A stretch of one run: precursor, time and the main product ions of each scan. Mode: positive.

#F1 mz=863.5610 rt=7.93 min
746.4802[0.07] 725.4925[0.08] 606.5507[0.11] 605.5449[0.53] 604.5386[0.15] 603.5339[1.00] 601.5170[0.09] 589.5271[0.07] 536.2687[0.08] 512.2005[0.07] 503.5092[0.11] 327.1892[0.08] 315.1848[0.11] 251.2679[0.07] 230.1151[0.09] 219.1260[0.09] 207.9919[0.11] 204.0863[0.08] 184.0698[0.40] 171.1090[0.10] 102.0676[0.07] 99.0751[0.07]

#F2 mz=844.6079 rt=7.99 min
842.6162[0.08] 840.6661[0.10] 664.5087[0.09] 661.6309[0.08] 659.5917[0.15] 655.5676[0.10] 605.5441[0.10] 599.3118[0.09] 582.2393[0.08] 580.2339[0.07] 520.3085[0.10] 405.0198[0.08] 335.1748[0.09] 309.0148[0.09] 307.2998[0.09] 305.1503[0.07] 261.0503[0.11] 253.1274[0.09] 239.1683[0.07] 225.2503[0.07] 185.0691[0.09] 184.0711[1.00]

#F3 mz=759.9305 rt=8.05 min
757.5554[0.10] 756.5565[0.07] 657.2338[0.07] 578.5238[0.05] 577.5182[0.08] 575.5012[0.07] 521.5201[0.08] 520.5063[0.25] 367.1413[0.10] 366.1371[0.31] 292.1009[0.18] 274.0909[0.35] 264.2666[0.11] 204.0834[0.22] 186.0756[0.04] 185.0731[0.09] 184.0709[1.00] 168.0675[0.09] 167.0284[0.06] 138.0521[0.12]

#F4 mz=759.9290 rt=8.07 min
757.5564[0.06] 756.5568[0.06] 575.4929[0.04] 521.5106[0.08] 520.5071[0.17] 366.1386[0.23] 339.2826[0.05] 292.1026[0.10] 274.0917[0.19] 264.2671[0.08] 204.0854[0.16] 185.0775[0.07] 184.0709[1.00] 168.0606[0.13] 138.0505[0.05]

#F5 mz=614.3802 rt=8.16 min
522.5186[0.07] 521.5045[0.19] 520.5109[0.59] 504.5118[0.11] 503.5069[0.12] 502.4991[0.25] 367.1370[0.06] 366.1394[0.17] 283.2781[0.08] 265.2733[0.39] 264.2662[0.73] 252.2692[0.07] 204.0845[0.44] 186.0727[0.33] 169.0626[0.07] 168.0628[0.59] 145.0467[0.08] 144.0598[0.20] 139.0564[0.14] 138.0514[1.00] 126.0473[0.07] 97.0273[0.05]

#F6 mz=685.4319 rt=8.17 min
685.4400[0.71] 659.3170[0.05] 626.3905[0.08] 609.3844[0.06] 557.9507[0.06] 551.3222[0.05] 522.9393[0.06] 499.4381[0.06] 377.2635[0.07] 366.1366[0.05] 320.2327[0.06] 265.2617[0.06] 264.2660[0.13] 264.1192[0.07] 239.0994[0.07] 204.0963[0.05] 197.0362[0.05] 184.0707[1.00] 168.0649[0.04] 162.1264[0.07] 124.9946[0.09] 123.0369[0.12]

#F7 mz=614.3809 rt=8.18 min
538.5159[0.05] 522.5175[0.13] 521.5081[0.16] 520.5070[0.55] 504.5138[0.10] 503.5040[0.19] 502.4969[0.32] 367.1415[0.05] 366.1384[0.31] 282.2787[0.16] 265.2683[0.12] 264.2686[0.91] 252.2679[0.06] 204.0840[0.40] 186.0752[0.30] 169.0708[0.06] 168.0614[0.76] 145.0451[0.05] 144.0623[0.09] 139.0516[0.05] 138.0493[1.00] 126.0478[0.11]

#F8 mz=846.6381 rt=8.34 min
846.6377[0.18] 844.6160[0.13] 843.6075[0.04] 842.6138[0.05] 789.5803[0.04] 785.5602[0.04] 663.5942[0.04] 661.6053[0.05] 275.0865[0.05] 185.0744[0.06] 184.0694[1.00] 139.0681[0.04]

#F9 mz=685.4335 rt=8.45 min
685.4348[1.00] 665.4675[0.05] 609.3931[0.04] 608.3915[0.08] 552.3297[0.06] 496.2870[0.03] 495.2657[0.07] 454.2382[0.04] 385.1951[0.04] 355.1992[0.04] 343.1898[0.05] 337.0685[0.03] 307.1484[0.04] 280.1138[0.04] 264.2726[0.06] 263.2576[0.03] 256.1152[0.04] 184.0702[0.42] 168.0799[0.06] 99.0721[0.05] 99.0390[0.05] 96.0822[0.05]

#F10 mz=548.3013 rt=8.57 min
531.2791[0.06] 415.1930[0.09] 404.7803[0.06] 379.4113[0.09] 264.1295[0.17] 263.2293[0.06] 263.1219[0.29] 241.0414[0.07] 229.1154[0.07] 222.0429[0.06] 173.0182[0.06] 157.0958[0.07] 142.0706[0.07] 133.0596[0.08] 129.0514[0.11] 120.0855[0.11] 119.0810[1.00] 111.0734[0.07] 111.0395[0.15] 107.0807[0.10] 103.0481[0.07] 101.0525[0.06]

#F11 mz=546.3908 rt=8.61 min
546.3865[0.20] 529.3991[0.07] 490.3636[0.09] 472.3538[0.13] 394.3990[0.07] 393.3862[0.18] 392.3909[0.41] 375.3777[0.33] 374.3742[1.00] 320.2071[0.07] 291.1465[0.07] 278.2807[0.11] 277.2600[0.06] 263.1235[0.08] 250.2467[0.07] 238.2595[0.07] 155.0072[0.17] 142.0227[0.06] 137.1261[0.06] 124.9959[0.08] 123.0668[0.06] 119.0825[0.12]

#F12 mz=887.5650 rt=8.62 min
887.5667[0.16] 885.5417[0.09] 630.5513[0.16] 629.5514[0.46] 628.5364[0.38] 627.5414[1.00] 626.5580[0.11] 625.5176[0.10] 603.5380[0.07] 430.7355[0.07] 342.3098[0.09] 341.3053[0.51] 317.0635[0.08] 287.2462[0.06] 285.0253[0.07] 283.0198[0.32] 282.1299[0.06] 269.2337[0.10] 243.2063[0.06] 184.0701[0.38] 159.1228[0.09] 149.1306[0.08]

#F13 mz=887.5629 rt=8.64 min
884.7347[0.08] 877.9858[0.07] 712.9573[0.07] 630.5641[0.09] 629.5457[0.50] 628.5411[0.36] 627.5348[1.00] 626.5360[0.09] 604.5258[0.07] 603.5400[0.10] 504.1986[0.08] 343.2552[0.07] 342.3038[0.07] 341.2974[0.25] 302.2205[0.09] 284.0209[0.08] 283.0162[0.20] 281.0241[0.08] 267.2672[0.07] 234.2247[0.07] 184.0714[0.87] 123.1134[0.15]

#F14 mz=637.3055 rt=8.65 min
634.4337[0.07] 582.2473[0.15] 581.2414[1.00] 528.1817[0.08] 526.1892[0.10] 525.1669[0.16] 469.1182[0.11] 448.3185[0.09] 447.2944[0.08] 393.0987[0.21] 365.2257[0.07] 337.0324[0.20] 313.1946[0.07] 311.2947[0.07] 264.2679[0.07] 262.1955[0.15] 233.1705[0.10] 184.0694[0.08] 183.1728[0.08] 175.0065[0.09] 165.0578[0.07] 117.0865[0.22]

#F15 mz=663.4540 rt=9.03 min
663.4539[0.15] 661.5171[0.04] 610.5648[0.06] 608.3929[0.18] 607.3906[0.60] 553.3337[0.06] 552.3328[0.19] 551.3266[1.00] 497.2602[0.06] 496.2660[0.39] 495.2656[0.90] 440.1992[0.06] 439.1996[0.21] 395.0886[0.05] 389.2487[0.12] 384.1494[0.05] 357.1309[0.05] 352.2236[0.05] 255.0824[0.05] 253.1146[0.06] 195.1050[0.06] 184.0697[0.99]

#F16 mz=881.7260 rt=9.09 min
878.6855[0.14] 877.6732[0.05] 627.5352[0.05] 603.5326[0.09] 592.3805[0.05] 186.0739[0.05] 185.0687[0.14] 184.0699[1.00] 157.0904[0.05] 124.9953[0.05] 104.1032[0.04]

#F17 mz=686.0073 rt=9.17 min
683.5269[0.23] 667.4883[0.18] 621.4097[0.21] 559.4075[0.16] 553.3170[0.14] 382.2668[0.15] 323.2601[0.22] 291.2145[0.24] 273.2588[0.16] 256.1244[0.14] 234.1852[0.21] 217.1759[0.20] 193.1381[0.21] 184.0712[1.00] 175.1311[0.26] 117.0812[0.22]

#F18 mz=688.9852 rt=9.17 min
687.4389[0.05] 686.4410[0.12] 685.4379[0.29] 683.1108[0.05] 633.3331[0.04] 627.4304[0.07] 591.5639[0.05] 551.4930[0.04] 550.5449[0.06] 549.5291[0.07] 447.2934[0.10] 332.2502[0.05] 307.2155[0.04] 291.2134[0.07] 251.1894[0.05] 185.0710[0.05] 184.0724[1.00] 175.1319[0.08] 143.0200[0.05] 118.0891[0.05] 101.0901[0.04]

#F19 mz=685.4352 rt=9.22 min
685.4326[1.00] 679.4385[0.04] 665.4539[0.08] 609.3951[0.10] 553.3267[0.05] 552.3530[0.03] 496.2729[0.06] 464.4237[0.03] 421.2383[0.03] 369.1553[0.04] 247.2330[0.05] 208.0018[0.03] 184.0719[0.04] 156.0650[0.04] 153.0460[0.04]

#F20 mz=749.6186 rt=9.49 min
746.5991[0.05] 606.5530[0.06] 605.5488[0.07] 387.2893[0.04] 361.2708[0.13] 185.0734[0.10] 184.0700[1.00]

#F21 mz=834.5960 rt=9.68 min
834.5938[0.15] 816.5701[0.05] 776.5861[0.05] 773.4905[0.04] 772.4953[0.06] 649.5197[0.05] 493.4792[0.08] 492.4734[0.29] 475.4683[0.04] 474.4634[0.08] 361.2708[0.08] 264.2672[0.14] 236.2337[0.07] 185.0727[0.14] 184.0703[1.00] 146.9775[0.08]

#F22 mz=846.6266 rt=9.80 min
844.6106[0.11] 844.5071[0.05] 788.6016[0.05] 787.5645[0.06] 786.6265[0.05] 786.5521[0.05] 785.5696[0.07] 662.5504[0.04] 661.5504[0.09] 259.2385[0.04] 185.0775[0.12] 184.0696[1.00] 146.9807[0.08]

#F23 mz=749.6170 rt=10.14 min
746.5992[0.07] 606.5516[0.06] 605.5468[0.12] 388.2865[0.04] 387.2859[0.14] 362.2758[0.11] 361.2733[0.47] 269.2234[0.04] 185.0744[0.12] 184.0696[1.00] 147.1110[0.04]

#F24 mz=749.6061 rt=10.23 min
747.6039[0.07] 746.5927[0.05] 707.4998[0.04] 610.5388[0.04] 609.5137[0.04] 606.5500[0.05] 605.5535[0.15] 392.2869[0.06] 390.2737[0.08] 389.2968[0.04] 387.2906[0.15] 362.2781[0.15] 361.2722[0.57] 279.2681[0.05] 271.2431[0.04] 185.0733[0.17] 184.0696[1.00] 119.0825[0.06] 105.0638[0.04] 95.0788[0.05]

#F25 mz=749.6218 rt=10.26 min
746.6073[0.05] 609.5213[0.06] 606.5546[0.06] 605.5562[0.06] 392.2887[0.05] 390.2815[0.08] 387.2917[0.10] 362.2784[0.14] 361.2747[0.36] 307.3019[0.04] 269.2236[0.06] 203.1755[0.10] 185.0735[0.06] 184.0713[1.00] 98.9797[0.04]

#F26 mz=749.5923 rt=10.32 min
746.6133[0.07] 611.5380[0.05] 609.5287[0.04] 606.5548[0.05] 605.5486[0.06] 392.2898[0.11] 390.2752[0.08] 389.3010[0.07] 387.2869[0.07] 362.2717[0.07] 361.2716[0.48] 307.2990[0.08] 279.2638[0.06] 203.1773[0.05] 185.0696[0.05] 184.0702[1.00] 135.1189[0.05] 105.0657[0.04]

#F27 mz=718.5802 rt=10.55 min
557.5331[0.04] 556.5309[0.08] 539.5285[0.06] 538.5204[0.14] 319.2979[0.04] 301.2963[0.04] 300.2922[0.07] 282.2756[0.13] 264.2589[0.05] 185.0712[0.12] 184.1114[0.05] 184.0710[1.00]

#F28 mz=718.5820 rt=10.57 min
556.5319[0.10] 539.5167[0.09] 538.5157[0.15] 340.2937[0.04] 300.2870[0.12] 282.2722[0.08] 184.0704[1.00]

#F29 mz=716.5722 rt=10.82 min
577.5080[0.16] 575.5122[0.05] 536.5026[0.05] 519.4952[0.13] 518.4835[0.20] 506.5661[0.05] 506.4985[0.12] 339.2983[0.05] 337.2859[0.06] 282.2799[0.05] 272.2516[0.05] 265.2906[0.06] 264.7428[0.07] 264.2661[0.33] 253.2788[0.07] 185.0689[0.07] 184.0705[1.00] 165.7952[0.05] 165.1552[0.06] 156.0090[0.05] 97.0614[0.05]

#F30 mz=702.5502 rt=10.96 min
702.5605[0.06] 520.5034[0.05] 364.2554[0.07] 340.2871[0.05] 339.2852[0.06] 265.2665[0.07] 264.2646[0.35] 252.2656[0.12] 185.0707[0.07] 184.0703[1.00] 104.1028[0.05] 82.0680[0.05]

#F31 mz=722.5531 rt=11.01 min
722.5561[0.63] 361.2714[0.09] 185.0714[0.05] 184.0701[1.00]

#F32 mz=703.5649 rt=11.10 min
438.3136[0.08] 367.2869[0.05] 339.2873[0.19] 283.2782[0.05] 265.2607[0.07] 264.2666[0.11] 223.0580[0.05] 185.0876[0.05] 184.0702[1.00] 124.9985[0.06] 123.1133[0.05]

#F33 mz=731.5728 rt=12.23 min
589.5581[0.09] 576.3553[0.04] 392.2837[0.05] 340.2849[0.05] 339.2886[0.12] 338.2764[0.07] 337.2695[0.17] 331.1480[0.05] 321.2682[0.05] 287.2714[0.05] 264.2620[0.06] 197.1522[0.05] 185.0650[0.04] 184.0692[1.00] 140.1188[0.07] 111.0350[0.05]

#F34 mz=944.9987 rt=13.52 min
943.4899[1.00] 942.4881[0.99] 941.4922[0.92] 927.4653[0.88] 908.9785[0.54] 900.9533[0.40] 883.1898[0.44] 880.8522[0.51] 865.1187[0.49] 861.8422[0.48] 854.1658[0.56] 849.8159[0.39] 847.3181[0.39] 825.2661[0.43] 744.4182[0.46] 671.0457[0.49] 657.2669[0.45] 583.1821[0.41] 359.1801[0.43] 144.1112[0.44] 137.0527[0.52] 136.0731[0.42]

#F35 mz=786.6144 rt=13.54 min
783.1332[0.07] 689.7913[0.09] 653.9753[0.07] 631.0559[0.08] 606.7144[0.08] 605.6356[0.08] 605.5512[0.74] 604.5436[0.10] 603.5393[0.35] 589.3469[0.07] 350.2746[0.07] 341.2997[0.13] 339.2899[0.07] 337.2740[0.10] 296.1353[0.07] 275.9759[0.07] 258.9362[0.07] 249.0365[0.07] 184.0693[1.00] 155.0017[0.08] 129.1014[0.07] 121.0967[0.07]

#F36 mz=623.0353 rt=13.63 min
623.0294[1.00] 558.0120[0.16] 540.0038[0.68] 503.3074[0.09] 499.2892[0.10] 477.9901[0.30] 475.9988[0.20] 466.8331[0.10] 464.5341[0.10] 455.9880[0.19] 453.8131[0.09] 414.9604[0.08] 414.2742[0.09] 353.9669[0.09] 352.9339[0.08] 351.9417[0.09] 317.9063[0.11] 235.0189[0.08] 233.0604[0.08] 209.1233[0.08] 194.0984[0.08] 123.0095[0.11]

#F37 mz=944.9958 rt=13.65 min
944.9859[1.00] 938.8052[0.25] 896.7657[0.22] 823.9296[0.21] 798.5750[0.18] 792.6797[0.16] 753.2698[0.25] 743.8459[0.16] 700.6719[0.17] 690.2632[0.23] 629.3936[0.17] 570.8497[0.27] 499.2126[0.19] 469.8824[0.16] 405.8364[0.27] 359.1933[0.24] 341.3053[0.24] 312.9673[0.28] 285.2405[0.19] 275.0956[0.16] 270.9051[0.18] 144.1198[0.30]

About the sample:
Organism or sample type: Homo sapiens
Mass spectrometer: maXis
Run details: method: Bruker maXis Impact II, C18 reversed-phase LC-MS/MS; material: sputum; extract: ethyl acetate and methanol; clinical group: cystic fibrosis
Title: Longitudinal CF Sputum Samples
Repository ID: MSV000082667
